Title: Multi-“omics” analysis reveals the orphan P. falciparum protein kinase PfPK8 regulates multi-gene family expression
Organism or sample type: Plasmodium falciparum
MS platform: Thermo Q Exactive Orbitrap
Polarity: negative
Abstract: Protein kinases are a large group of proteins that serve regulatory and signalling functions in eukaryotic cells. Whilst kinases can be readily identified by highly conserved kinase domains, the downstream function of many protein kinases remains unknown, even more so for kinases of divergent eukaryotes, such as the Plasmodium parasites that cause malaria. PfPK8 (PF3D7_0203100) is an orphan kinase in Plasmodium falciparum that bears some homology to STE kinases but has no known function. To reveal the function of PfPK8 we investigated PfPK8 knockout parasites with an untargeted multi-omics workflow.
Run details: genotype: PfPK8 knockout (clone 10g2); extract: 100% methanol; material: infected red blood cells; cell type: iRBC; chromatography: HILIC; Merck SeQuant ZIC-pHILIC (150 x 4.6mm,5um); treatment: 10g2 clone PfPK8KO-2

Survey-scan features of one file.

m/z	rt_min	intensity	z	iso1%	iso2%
648.629	4.40	1.2e5	-	-	-
719.536	4.40	1.1e5	-	-	-
85.029	4.41	1.4e5	-	-	-
113.061	4.41	7.3e4	-	-	-
280.265	4.43	4.0e5	-	-	-
177.092	4.43	3.6e5	-	-	-
112.996	4.43	1.8e5	-	-	-
483.274	4.43	6.9e4	-	-	-
735.532	4.43	6.9e4	-	-	-
208.061	4.44	3.1e5	-	-	-
173.118	4.44	2.1e5	-	-	-
769.562	4.44	7.9e4	-	-	-
851.615	4.44	7.8e4	-	-	-
243.124	4.46	4.6e5	1	10	-
149.609	4.46	9.4e4	-	-	-
338.334	4.46	8.8e4	-	-	-
223.134	4.46	4.8e4	-	-	-
149.108	4.48	2.9e5	-	-	-
224.093	4.48	2.4e5	-	-	-
283.290	4.48	2.0e5	-	-	-
254.249	4.48	9.2e4	-	-	-
732.553	4.48	7.2e4	-	-	-
311.140	4.48	4.9e4	-	-	-
299.223	4.49	4.8e5	1	22	-
112.993	4.49	1.8e5	-	-	-
125.097	4.49	1.0e5	-	-	-
164.072	4.49	8.4e4	-	-	-
170.113	4.49	7.1e4	-	-	-
215.165	4.51	1.6e5	-	-	-
770.505	4.51	8.0e4	-	-	-
226.181	4.52	2.5e5	-	-	-
211.098	4.52	1.3e5	-	-	-
526.294	4.52	1.0e5	-	-	-
231.124	4.52	9.3e4	-	-	-
259.155	4.52	8.2e4	-	-	-
217.144	4.52	8.2e4	-	-	-
255.261	4.54	3.3e5	-	-	-
283.297	4.54	3.0e5	-	-	-
163.076	4.54	2.8e5	-	-	-
227.129	4.54	2.7e5	-	-	-
112.994	4.54	2.7e5	-	-	-
255.197	4.54	1.9e5	-	-	-
91.022	4.54	1.7e5	-	-	-
219.175	4.54	1.4e5	-	-	-
187.007	4.55	4.1e5	-	-	-
90.953	4.55	7.1e4	-	-	-
911.569	4.55	6.8e4	-	-	-
813.547	4.55	5.9e4	-	-	-
163.105	4.57	7.7e4	-	-	-
217.108	4.58	1.3e5	-	-	-
808.507	4.58	7.2e4	-	-	-
255.267	4.60	1.5e5	-	-	-
875.681	4.60	7.0e4	-	-	-
281.233	4.60	5.0e4	-	-	-
271.119	4.61	1.0e5	-	-	-
896.603	4.61	9.3e4	-	-	-
582.341	4.63	4.6e5	1	31	-
142.100	4.63	4.2e5	-	-	-
155.108	4.63	1.1e5	-	-	-
414.201	4.63	8.2e4	-	-	-
142.602	4.63	8.1e4	-	-	-
401.291	4.63	7.2e4	-	-	-
265.147	4.63	7.0e4	-	-	-
809.578	4.63	6.9e4	-	-	-
284.114	4.63	6.8e4	-	-	-
386.238	4.64	1.8e5	-	-	-
111.082	4.64	8.6e4	-	-	-
125.900	4.64	7.3e4	-	-	-
686.478	4.64	6.9e4	-	-	-
498.263	4.64	6.6e4	-	-	-
311.235	4.64	5.8e4	-	-	-
183.103	4.64	5.7e4	-	-	-
229.108	4.66	4.8e5	1	12	-
584.357	4.66	4.4e5	1	32	-
112.977	4.66	2.9e5	-	-	-
255.205	4.66	2.8e5	-	-	-
580.325	4.66	1.6e5	-	-	-
500.279	4.66	1.4e5	-	-	-
201.150	4.66	1.1e5	-	-	-
659.488	4.66	8.3e4	-	-	-
197.082	4.66	7.8e4	-	-	-
90.953	4.66	7.6e4	-	-	-
983.731	4.66	6.0e4	-	-	-
159.103	4.68	1.3e5	-	-	-
282.280	4.68	1.3e5	-	-	-
245.139	4.68	1.1e5	-	-	-
114.990	4.68	7.7e4	-	-	-
334.311	4.68	7.3e4	-	-	-
255.197	4.69	1.5e5	-	-	-
271.167	4.69	1.4e5	-	-	-
96.970	4.69	1.2e5	-	-	-
103.040	4.69	6.5e4	-	-	-
448.307	4.71	2.3e5	1	33	-
480.309	4.71	2.3e5	-	-	-
112.995	4.71	1.8e5	-	-	-
568.362	4.71	1.1e5	-	-	-
257.103	4.71	9.9e4	-	-	-
255.277	4.71	8.7e4	-	-	-
112.999	4.71	8.7e4	-	-	-
141.092	4.71	7.7e4	-	-	-
94.291	4.71	7.2e4	-	-	-
239.140	4.71	6.9e4	-	-	-
283.316	4.71	6.9e4	-	-	-
435.251	4.71	6.7e4	-	-	-
405.262	4.71	5.9e4	-	-	-
476.278	4.72	2.5e5	1	17	-
474.263	4.72	2.0e5	-	-	-
203.129	4.72	1.3e5	-	-	-
479.298	4.72	1.1e5	-	-	-
112.972	4.72	8.8e4	-	-	-
578.310	4.72	7.7e4	-	-	-
464.314	4.72	7.0e4	-	-	-
301.121	4.74	1.4e5	-	-	-
221.155	4.74	1.2e5	-	-	-
156.097	4.74	1.1e5	-	-	-
155.071	4.74	9.4e4	-	-	-
137.941	4.74	6.3e4	-	-	-
213.113	4.75	3.5e5	-	-	-
526.317	4.75	2.4e5	-	-	-
540.331	4.75	2.4e5	-	-	-
243.171	4.75	1.5e5	-	-	-
91.022	4.75	1.4e5	-	-	-
391.285	4.75	1.3e5	-	-	-
832.574	4.75	1.2e5	-	-	-
255.113	4.75	1.1e5	-	-	-
300.192	4.75	1.0e5	-	-	-
135.594	4.75	8.1e4	-	-	-
130.095	4.75	6.4e4	-	-	-
135.092	4.77	4.6e5	-	-	-
178.051	4.77	3.7e5	-	-	-
154.087	4.77	2.2e5	-	-	-
187.134	4.77	1.8e5	-	-	-
214.145	4.77	1.7e5	-	-	-
542.346	4.77	1.7e5	-	-	-
145.087	4.77	1.4e5	-	-	-
313.202	4.77	1.3e5	-	-	-
91.288	4.77	1.3e5	-	-	-
869.574	4.77	1.3e5	-	-	-
723.503	4.77	1.2e5	-	-	-
648.336	4.77	1.1e5	-	-	-
134.061	4.77	1.0e5	-	-	-
336.654	4.77	9.5e4	-	-	-
183.066	4.77	7.7e4	-	-	-
105.038	4.77	7.5e4	-	-	-
719.536	4.77	7.4e4	-	-	-
331.188	4.77	7.3e4	-	-	-
393.262	4.77	7.2e4	-	-	-
87.009	4.77	6.7e4	-	-	-
570.379	4.77	6.1e4	-	-	-
199.098	4.78	3.8e5	-	-	-
254.698	4.78	3.7e5	-	-	-
128.084	4.78	3.2e5	-	-	-
411.274	4.78	3.1e5	2	74	-
408.226	4.78	3.0e5	-	-	-
112.977	4.78	2.5e5	-	-	-
238.072	4.78	2.2e5	-	-	-
299.187	4.78	1.8e5	-	-	-
193.051	4.78	1.8e5	-	-	-
203.092	4.78	1.7e5	-	-	-
213.077	4.78	1.7e5	-	-	-
311.130	4.78	1.6e5	-	-	-
228.124	4.78	1.6e5	-	-	-
343.662	4.78	1.6e5	-	-	-
149.090	4.78	1.6e5	-	-	-
141.056	4.78	1.5e5	-	-	-
127.076	4.78	1.5e5	-	-	-
189.113	4.78	1.4e5	-	-	-
231.124	4.78	1.4e5	-	-	-
467.324	4.78	1.4e5	-	-	-
380.175	4.78	1.4e5	-	-	-
97.066	4.78	1.3e5	-	-	-
259.119	4.78	1.2e5	-	-	-
189.077	4.78	1.2e5	-	-	-
254.103	4.78	1.2e5	-	-	-
497.335	4.78	1.1e5	-	-	-
501.665	4.78	1.0e5	-	-	-
243.087	4.78	1.0e5	-	-	-
241.108	4.78	9.2e4	-	-	-
169.087	4.78	8.7e4	-	-	-
595.420	4.78	8.1e4	-	-	-
227.092	4.78	6.0e4	-	-	-
597.386	4.80	4.4e5	1	34	-
296.797	4.80	4.2e5	3	39	-
121.076	4.80	4.2e5	-	-	-
143.071	4.80	4.0e5	-	-	-
187.061	4.80	3.7e5	-	-	-
272.161	4.80	3.5e5	-	-	-
431.251	4.80	3.4e5	-	-	-
381.178	4.80	3.4e5	2	48	-
688.332	4.80	3.4e5	1	34	-
413.240	4.80	3.4e5	-	-	-
483.319	4.80	3.3e5	-	-	-
356.219	4.80	3.3e5	-	-	-
715.471	4.80	3.2e5	-	-	-
242.139	4.80	3.2e5	-	-	-
241.156	4.80	3.1e5	-	-	-
241.144	4.80	3.0e5	-	-	-
407.280	4.80	2.9e5	1	27	-
229.156	4.80	2.8e5	-	-	-
536.236	4.80	2.8e5	-	-	-
445.699	4.80	2.7e5	2	73	-
114.069	4.80	2.6e5	-	-	-
599.305	4.80	2.6e5	1	28	-
1096.475	4.80	2.4e5	1	58	-
394.210	4.80	2.3e5	-	-	-
257.139	4.80	2.2e5	-	-	-
241.648	4.80	2.1e5	-	-	-
585.289	4.80	2.1e5	-	-	-
596.402	4.80	2.0e5	-	-	-
285.170	4.80	2.0e5	-	-	-
763.364	4.80	1.9e5	-	-	-
271.155	4.80	1.9e5	-	-	-
286.177	4.80	1.8e5	-	-	-
892.406	4.80	1.8e5	1	46	-
384.845	4.80	1.8e5	3	95	-
525.236	4.80	1.8e5	-	-	-
171.066	4.80	1.7e5	-	-	-
157.051	4.80	1.6e5	-	-	-
484.302	4.80	1.6e5	-	-	-
306.077	4.80	1.5e5	-	-	-
366.215	4.80	1.5e5	-	-	-
761.357	4.80	1.4e5	-	-	-
459.247	4.80	1.3e5	-	-	-
623.269	4.80	1.2e5	-	-	-
245.103	4.80	1.2e5	-	-	-
504.217	4.80	1.2e5	-	-	-
107.061	4.80	1.2e5	-	-	-
175.097	4.80	1.1e5	-	-	-
155.035	4.80	1.1e5	-	-	-
169.051	4.80	1.0e5	-	-	-
186.114	4.80	9.7e4	-	-	-
199.061	4.80	8.7e4	-	-	-
330.203	4.80	8.5e4	-	-	-
299.149	4.80	8.3e4	-	-	-
127.040	4.81	4.7e5	-	-	-
438.235	4.81	2.3e5	1	28	-
665.327	4.81	1.9e5	-	-	-
440.252	4.81	1.9e5	-	-	-
470.225	4.81	1.5e5	-	-	-
267.615	4.81	1.4e5	-	-	-
357.203	4.81	1.4e5	-	-	-
524.358	4.81	1.1e5	-	-	-
334.152	4.81	1.1e5	-	-	-
215.139	4.81	1.1e5	-	-	-
113.024	4.81	1.1e5	-	-	-
725.828	4.81	9.6e4	-	-	-
386.230	4.81	9.1e4	-	-	-
273.134	4.81	8.6e4	-	-	-
716.304	4.81	7.9e4	-	-	-
355.224	4.81	6.8e4	-	-	-
145.051	4.83	3.5e5	-	-	-
173.045	4.83	1.1e5	-	-	-
131.071	4.83	9.6e4	-	-	-
377.183	4.83	8.3e4	-	-	-
499.256	4.84	2.2e5	-	-	-
201.124	4.84	1.9e5	-	-	-
152.072	4.84	1.4e5	-	-	-
230.139	4.84	1.4e5	-	-	-
170.082	4.84	1.3e5	-	-	-
172.098	4.84	7.9e4	-	-	-
401.291	4.84	6.8e4	-	-	-
369.189	4.84	6.3e4	-	-	-
369.250	4.86	3.5e5	1	24	-
283.297	4.86	1.9e5	-	-	-
255.261	4.86	1.9e5	-	-	-
190.054	4.86	1.8e5	-	-	-
87.045	4.86	1.8e5	-	-	-
226.164	4.87	1.7e5	-	-	-
165.019	4.87	1.6e5	-	-	-
227.140	4.87	1.3e5	-	-	-
354.052	4.87	8.4e4	-	-	-
249.123	4.87	7.3e4	-	-	-
285.222	4.87	6.1e4	-	-	-
334.311	4.87	6.1e4	-	-	-
88.286	4.87	4.9e4	-	-	-
359.125	4.89	7.0e4	-	-	-
530.231	4.89	6.2e4	-	-	-
169.098	4.91	2.1e5	-	-	-
872.598	4.91	7.5e4	-	-	-
120.067	4.91	5.7e4	-	-	-
611.488	4.91	4.8e4	-	-	-
143.035	4.92	1.2e5	-	-	-
830.595	4.92	8.4e4	-	-	-
179.057	4.92	5.5e4	-	-	-
674.485	4.94	9.1e4	-	-	-
147.030	4.94	6.4e4	-	-	-
824.590	4.94	5.8e4	-	-	-
110.008	4.94	5.3e4	-	-	-
224.165	4.94	5.0e4	-	-	-
338.334	4.94	5.0e4	-	-	-
375.189	4.94	4.9e4	-	-	-
686.477	4.95	4.8e4	-	-	-
769.501	4.97	6.9e4	-	-	-
231.135	4.97	6.7e4	-	-	-
401.183	4.97	6.4e4	-	-	-
283.306	4.97	5.0e4	-	-	-
537.508	4.98	6.7e4	-	-	-
153.092	4.98	5.5e4	-	-	-
671.466	4.98	5.2e4	-	-	-
886.554	5.00	5.8e4	1	84	-
412.220	5.01	2.3e5	1	25	-
205.606	5.01	7.7e4	-	-	-
308.125	5.03	3.0e5	1	16	-
131.035	5.04	8.7e4	-	-	-
802.563	5.06	1.5e5	-	-	-
94.067	5.06	4.8e4	-	-	-
99.009	5.08	8.2e4	-	-	-
120.046	5.09	5.2e4	-	-	-
911.566	5.09	4.9e4	-	-	-
112.978	5.11	2.1e5	-	-	-
267.146	5.14	1.4e5	-	-	-
635.489	5.14	7.5e4	-	-	-
698.484	5.14	5.9e4	-	-	-
90.953	5.14	5.5e4	-	-	-
860.538	5.14	4.8e4	-	-	-
243.135	5.15	1.1e5	-	-	-
832.602	5.15	8.7e4	1	53	-
896.602	5.15	7.1e4	-	-	-
158.082	5.15	6.7e4	-	-	-
800.547	5.15	6.2e4	-	-	-
161.046	5.15	4.8e4	-	-	-
985.748	5.17	1.3e5	-	-	-
417.199	5.18	1.6e5	-	-	-
357.089	5.18	5.7e4	-	-	-
130.051	5.20	5.1e4	-	-	-
338.334	5.20	4.9e4	-	-	-
1009.747	5.21	6.0e4	-	-	-
983.731	5.21	5.7e4	-	-	-
144.067	5.25	1.7e5	-	-	-
98.967	5.25	6.3e4	-	-	-
373.172	5.25	5.0e4	-	-	-
379.753	5.25	5.0e4	-	-	-
166.054	5.26	3.1e5	-	-	-
164.035	5.26	2.7e5	-	-	-
832.578	5.26	9.1e4	-	-	-
255.268	5.28	8.7e4	-	-	-
116.960	5.28	6.6e4	-	-	-
103.015	5.31	5.6e4	-	-	-
255.243	5.34	1.2e5	-	-	-
208.096	5.34	5.3e4	-	-	-
341.183	5.35	1.9e5	-	-	-
91.022	5.35	1.2e5	-	-	-
225.025	5.35	8.9e4	-	-	-
283.305	5.35	6.6e4	-	-	-
841.546	5.37	5.5e4	-	-	-
813.547	5.37	5.0e4	-	-	-
144.975	5.37	4.9e4	-	-	-
299.027	5.37	4.9e4	-	-	-
726.508	5.39	1.0e5	-	-	-
119.050	5.39	5.3e4	-	-	-
283.238	5.43	6.9e4	-	-	-
803.565	5.48	6.2e4	-	-	-
167.038	5.51	5.5e4	-	-	-
138.056	5.52	1.4e5	-	-	-
835.594	5.54	1.1e5	-	-	-
824.592	5.56	5.8e4	-	-	-
187.109	5.59	1.4e5	-	-	-
218.103	5.60	5.5e4	-	-	-
87.618	5.65	5.1e4	-	-	-
722.512	5.67	5.7e4	-	-	-
217.119	5.68	2.3e5	-	-	-
832.600	5.68	7.6e4	1	26	-
125.900	5.70	1.6e5	-	-	-
383.177	5.70	1.1e5	-	-	-
728.518	5.70	1.1e5	-	-	-
314.079	5.70	1.1e5	-	-	-
446.086	5.70	5.4e4	-	-	-
341.147	5.73	7.6e4	-	-	-
181.072	5.73	4.9e4	-	-	-
437.168	5.73	4.8e4	-	-	-
258.135	5.76	1.0e5	-	-	-
134.865	5.76	5.9e4	-	-	-
112.993	5.78	1.9e5	-	-	-
613.389	5.79	6.5e4	-	-	-
87.618	5.79	4.7e4	-	-	-
213.124	5.81	8.1e4	-	-	-
255.243	5.83	9.5e4	-	-	-
120.067	5.84	5.5e4	-	-	-
112.998	5.86	7.4e4	-	-	-
1012.768	5.89	7.3e4	-	-	-
164.900	5.89	5.5e4	-	-	-
167.038	5.93	5.3e4	-	-	-
190.583	5.95	5.2e4	-	-	-
87.618	5.95	4.9e4	-	-	-
283.290	5.98	6.1e4	-	-	-
162.903	6.01	6.0e4	-	-	-
667.549	6.01	5.3e4	-	-	-
751.548	6.03	9.3e4	-	-	-
851.617	6.03	6.5e4	-	-	-
700.498	6.03	6.3e4	-	-	-
112.994	6.09	2.0e5	-	-	-
112.977	6.11	2.0e5	-	-	-
255.255	6.11	6.3e4	-	-	-
727.515	6.11	5.6e4	-	-	-
809.576	6.12	6.1e4	-	-	-
136.040	6.14	6.7e4	-	-	-
832.566	6.15	5.8e4	-	-	-
728.526	6.20	7.5e4	-	-	-
836.602	6.20	4.8e4	-	-	-
255.243	6.23	6.0e4	-	-	-
